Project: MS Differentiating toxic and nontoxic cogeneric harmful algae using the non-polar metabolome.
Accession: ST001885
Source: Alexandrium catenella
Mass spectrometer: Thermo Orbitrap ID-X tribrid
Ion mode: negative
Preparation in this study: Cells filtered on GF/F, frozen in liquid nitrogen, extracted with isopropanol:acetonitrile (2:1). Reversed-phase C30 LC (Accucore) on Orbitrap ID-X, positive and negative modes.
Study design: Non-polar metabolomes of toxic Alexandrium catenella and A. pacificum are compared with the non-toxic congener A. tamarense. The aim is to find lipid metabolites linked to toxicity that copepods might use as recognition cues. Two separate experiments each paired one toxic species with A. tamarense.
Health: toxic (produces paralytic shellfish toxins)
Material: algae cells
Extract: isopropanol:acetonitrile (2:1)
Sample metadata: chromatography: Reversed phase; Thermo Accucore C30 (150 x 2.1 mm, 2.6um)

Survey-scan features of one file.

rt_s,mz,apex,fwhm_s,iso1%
198,711.484,9.9e4,4,-
198,1391.046,3.0e5,4,44
198,757.545,2.3e5,3,-
198,173.435,1.7e5,7,-
198,760.558,1.7e5,5,-
198,886.557,1.6e5,7,-
198,1562.114,1.1e5,4,77
199,790.548,5.1e5,5,44
199,756.542,3.3e5,4,26
199,1488.098,1.6e5,3,99
199,688.456,1.3e5,3,-
199,1656.119,1.3e5,6,105
199,609.427,1.0e5,3,-
199,1561.049,1.4e5,4,97
199,809.536,1.3e5,6,-
200,718.511,5.5e5,5,39
200,549.433,2.3e5,4,52
200,803.544,1.7e5,6,49
200,1694.126,1.1e5,3,128
200,634.505,1.1e5,4,-
201,933.539,1.7e5,4,59
201,623.464,1.4e5,9,56
201,860.590,1.3e5,5,-
201,849.549,1.2e5,4,51
201,1307.701,1.1e5,4,43
201,887.563,1.0e5,6,-
201,544.366,1.0e5,4,-
201,767.495,4.9e5,4,43
201,843.527,4.2e5,4,55
201,625.422,3.6e5,5,40
201,455.014,1.2e5,8,-
201,748.498,1.1e5,3,-
201,986.522,9.8e4,3,-
202,901.580,9.0e4,4,49
203,667.479,5.0e5,4,40
203,1559.066,2.0e5,3,87
203,1001.514,3.6e5,4,66
203,822.529,2.1e5,4,-
203,643.479,2.0e5,4,48
203,323.013,1.5e5,9,-
203,1576.008,1.2e5,3,131
203,1095.632,1.2e5,4,-
203,734.498,1.2e5,6,-
203,985.519,1.0e5,7,-
203,965.529,9.9e4,6,-
203,735.501,9.7e4,4,-
203,276.992,9.0e4,10,-
203,387.026,9.0e4,8,-
204,1183.909,4.6e5,3,83
204,855.488,3.8e5,4,52
204,568.494,2.2e5,4,40
204,156.981,1.3e5,4,-
204,792.550,1.2e5,8,-
204,204.989,1.0e5,8,-
204,513.020,8.8e4,6,-
204,687.469,3.7e5,4,41
204,458.397,3.1e5,4,36
204,847.569,2.5e5,4,53
204,790.524,2.0e5,3,47
204,579.416,1.7e5,4,58
204,909.556,1.2e5,4,66
204,405.017,1.2e5,9,-
204,423.007,1.2e5,15,-
204,846.538,1.0e5,3,-
204,1624.051,1.0e5,2,-
204,719.472,1.0e5,6,-
204,358.994,9.7e4,8,-
205,509.395,4.7e5,5,30
205,651.484,4.4e5,4,41
205,949.535,4.2e5,4,62
205,159.975,3.5e5,4,-
205,1009.588,2.8e5,6,73
205,1006.578,2.2e5,4,59
205,341.004,1.3e5,8,-
205,623.435,1.3e5,4,-
205,1016.551,1.2e5,4,65
205,871.519,1.2e5,2,-
205,623.406,1.1e5,3,-
205,965.565,1.1e5,4,80
205,226.995,9.7e4,7,-
205,633.035,9.5e4,7,-
205,300.992,8.6e4,9,-
205,993.664,8.6e4,3,-
205,792.563,5.4e5,3,43
205,861.585,2.0e5,4,62
205,373.010,1.6e5,8,-
205,798.574,1.4e5,3,55
205,1193.719,1.3e5,7,-
205,241.011,1.2e5,6,-
205,614.446,1.1e5,4,-
205,391.001,1.1e5,9,-
205,533.389,1.1e5,3,-
205,824.590,1.0e5,6,-
205,194.989,9.3e4,4,-
206,639.531,2.4e5,4,43
206,778.493,1.9e5,2,-
206,654.487,1.7e5,3,53
206,355.019,1.5e5,9,-
206,595.505,1.3e5,4,56
206,956.595,1.2e5,3,-
